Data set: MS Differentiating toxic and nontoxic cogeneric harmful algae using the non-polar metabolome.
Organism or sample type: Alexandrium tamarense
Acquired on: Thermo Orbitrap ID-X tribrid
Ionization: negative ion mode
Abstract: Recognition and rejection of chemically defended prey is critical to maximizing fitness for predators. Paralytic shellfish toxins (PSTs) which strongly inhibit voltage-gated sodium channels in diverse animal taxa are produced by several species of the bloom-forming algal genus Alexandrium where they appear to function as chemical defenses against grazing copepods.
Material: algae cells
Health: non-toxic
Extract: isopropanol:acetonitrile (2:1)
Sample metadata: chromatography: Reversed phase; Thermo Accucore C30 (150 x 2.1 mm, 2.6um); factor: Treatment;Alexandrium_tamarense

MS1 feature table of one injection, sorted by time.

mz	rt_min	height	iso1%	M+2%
163.840	0.90	4.8e5	-	-
715.325	0.90	2.8e5	-	-
323.150	0.90	1.7e5	-	-
167.834	0.90	1.6e5	-	-
677.333	0.90	1.5e5	-	-
371.171	0.90	1.3e5	-	-
291.124	0.90	1.3e5	-	-
481.185	0.90	1.2e5	-	-
229.091	0.90	1.2e5	-	-
705.328	0.90	1.2e5	-	-
739.370	0.90	1.2e5	-	-
733.329	0.90	1.1e5	-	-
453.214	0.90	1.1e5	-	-
409.187	0.90	1.0e5	-	-
333.171	0.90	1.0e5	-	-
1009.705	0.90	9.0e4	-	-
383.129	0.90	8.9e4	-	-
337.129	0.90	7.6e4	-	-
165.837	0.91	4.6e5	-	-
661.338	0.91	3.9e5	45	-
242.177	0.91	3.2e5	-	-
335.114	0.91	1.2e5	-	-
323.186	0.91	1.2e5	-	-
751.339	0.91	1.1e5	-	-
413.182	0.91	1.0e5	-	-
1524.003	0.91	9.8e4	-	-
437.218	0.91	9.8e4	-	-
369.155	0.91	9.7e4	-	-
801.407	0.91	9.4e4	-	-
172.832	0.91	8.7e4	-	-
227.129	0.91	8.7e4	-	-
386.102	0.91	8.4e4	-	-
387.166	0.91	8.1e4	-	-
179.071	0.91	8.1e4	-	-
385.166	0.91	4.5e5	-	-
255.823	0.91	3.6e5	-	-
257.820	0.91	3.5e5	-	-
723.339	0.91	2.6e5	-	-
239.761	0.91	1.9e5	-	-
425.182	0.91	1.5e5	-	-
221.118	0.91	1.2e5	-	-
395.171	0.91	1.2e5	-	-
219.846	0.91	1.1e5	-	-
221.843	0.91	8.0e4	-	-
569.260	0.92	1.5e5	-	-
441.177	0.92	1.5e5	-	-
587.270	0.92	1.4e5	-	-
321.171	0.92	1.2e5	-	-
427.190	0.92	1.1e5	-	-
479.229	0.92	1.0e5	-	-
277.112	0.92	9.2e4	-	-
639.358	0.92	8.7e4	-	-
707.344	0.93	2.5e5	-	-
415.161	0.93	1.9e5	-	-
745.300	0.93	1.7e5	-	-
755.329	0.93	1.7e5	-	-
1069.700	0.93	1.1e5	-	-
156.981	0.93	1.1e5	-	-
663.354	0.93	1.1e5	-	-
677.369	0.93	1.1e5	-	-
442.183	0.93	9.7e4	-	-
287.096	0.93	8.6e4	-	-
307.155	0.93	7.8e4	-	-
1067.702	0.94	3.5e5	-	-
425.176	0.94	2.7e5	-	-
475.219	0.94	2.7e5	-	-
398.182	0.94	1.7e5	-	-
301.119	0.94	1.7e5	-	-
189.008	0.94	1.7e5	-	-
735.344	0.94	1.5e5	-	-
739.334	0.94	1.4e5	-	-
267.124	0.94	1.3e5	-	-
348.110	0.94	1.1e5	-	-
221.131	0.94	1.1e5	-	-
419.208	0.94	1.0e5	-	-
777.326	0.94	1.0e5	-	-
555.153	0.94	9.4e4	-	-
412.966	0.94	8.8e4	-	-
395.121	0.94	8.6e4	-	-
415.176	0.94	8.5e4	-	-
571.276	0.95	3.7e5	-	-
975.488	0.95	1.1e5	60	-
1103.679	0.95	1.1e5	56	-
561.247	0.95	1.0e5	-	-
423.185	0.95	9.3e4	-	-
729.305	0.95	8.8e4	-	-
221.082	0.96	3.1e5	-	-
327.145	0.96	3.1e5	19	-
269.122	0.96	2.3e5	-	-
465.214	0.96	1.2e5	-	-
808.529	0.96	1.1e5	-	-
493.245	0.96	9.1e4	-	-
657.148	0.96	8.5e4	-	-
573.347	0.96	8.3e4	-	-
709.396	0.96	7.7e4	-	-
510.110	0.97	1.7e5	-	-
464.119	0.97	1.4e5	-	-
393.124	0.97	1.3e5	-	-
309.171	0.97	1.3e5	-	-
1571.057	0.97	1.2e5	92	54
246.960	0.97	1.2e5	-	-
433.208	0.97	1.0e5	-	-
170.833	0.98	3.8e5	-	-
573.291	0.98	2.2e5	29	-
249.153	0.98	1.4e5	-	-
807.436	0.98	1.2e5	-	-
174.829	0.98	9.3e4	-	-
547.187	0.98	9.3e4	-	-
686.430	0.98	8.7e4	-	-
194.989	0.98	8.5e4	-	-
1094.766	0.98	8.1e4	-	-
411.181	0.98	7.8e4	-	-
373.150	0.99	4.9e5	21	-
632.365	0.99	2.7e5	43	-
172.830	0.99	2.1e5	-	-
235.134	0.99	1.5e5	-	-
307.192	0.99	1.2e5	-	-
572.279	0.99	1.1e5	-	-
721.403	0.99	8.9e4	-	-
686.321	1.00	3.8e5	48	-
1127.724	1.00	2.4e5	80	23
572.343	1.00	2.4e5	-	-
719.406	1.00	1.9e5	-	-
640.331	1.00	1.6e5	-	-
526.340	1.00	1.6e5	32	-
729.435	1.00	1.3e5	48	38
311.187	1.00	1.2e5	-	-
659.322	1.00	1.1e5	55	-
439.198	1.00	9.8e4	-	-
501.196	1.01	2.0e5	-	-
1081.718	1.01	1.4e5	60	-
409.179	1.01	8.7e4	-	-
747.469	1.01	8.5e4	-	-
359.126	1.02	2.6e5	29	42
305.176	1.02	1.4e5	-	-
375.217	1.02	1.2e5	-	-
1093.763	1.02	1.2e5	-	-
182.987	1.03	3.2e5	-	-
341.152	1.03	1.3e5	-	-
701.174	1.03	1.2e5	-	-
566.188	1.03	1.1e5	-	-
717.169	1.03	1.0e5	-	-
462.964	1.03	4.8e5	12	-
418.974	1.03	2.5e5	-	-
437.143	1.03	1.4e5	-	-
299.150	1.03	9.3e4	-	-
257.155	1.03	8.7e4	-	-
297.125	1.04	2.1e5	-	-
373.202	1.04	1.5e5	-	-
1079.747	1.04	1.3e5	-	-
1009.705	1.04	1.1e5	-	-
441.192	1.04	1.1e5	-	-
375.145	1.04	8.9e4	-	-
347.153	1.04	7.7e4	-	-
420.250	1.05	9.0e4	-	-
622.359	1.06	3.0e5	38	-
294.179	1.07	1.5e5	-	-
1080.750	1.07	8.6e4	-	-
1070.703	1.07	8.2e4	-	-
1067.702	1.08	3.5e5	65	33
293.143	1.08	1.5e5	-	-
708.347	1.08	1.4e5	-	-
295.137	1.08	9.2e4	-	-
1104.683	1.08	7.9e4	81	-
159.975	1.09	2.0e5	-	-
534.229	1.09	1.4e5	37	-
638.354	1.09	1.3e5	-	-
303.160	1.09	9.7e4	-	-
699.158	1.10	3.5e5	-	-
351.181	1.10	3.5e5	22	-
168.836	1.10	2.2e5	-	-
493.318	1.10	8.1e4	-	-
657.280	1.10	7.7e4	-	-
756.332	1.10	7.7e4	-	-
407.169	1.11	1.4e5	-	-
236.106	1.11	1.2e5	-	-
387.286	1.11	8.9e4	-	-
273.017	1.11	8.6e4	-	-
468.971	1.12	1.1e5	-	-
726.358	1.12	1.1e5	-	-
267.114	1.12	1.0e5	-	-
512.961	1.13	3.7e5	14	-
309.153	1.13	1.6e5	-	-
700.161	1.13	1.6e5	-	-
518.968	1.13	1.0e5	-	-
807.490	1.14	1.3e5	36	-
239.129	1.14	1.2e5	-	-
343.168	1.14	8.5e4	-	-
395.244	1.14	7.7e4	-	-
529.258	1.15	4.5e5	33	11
781.287	1.15	9.8e4	-	-
629.152	1.15	9.7e4	-	-
847.292	1.15	7.8e4	-	-
707.305	1.15	3.2e5	-	-
1082.721	1.15	8.5e4	-	-
1128.727	1.16	1.9e5	47	33
309.207	1.17	2.3e5	-	-
724.378	1.17	1.3e5	-	-
441.192	1.17	1.2e5	28	-
605.138	1.17	8.9e4	-	-
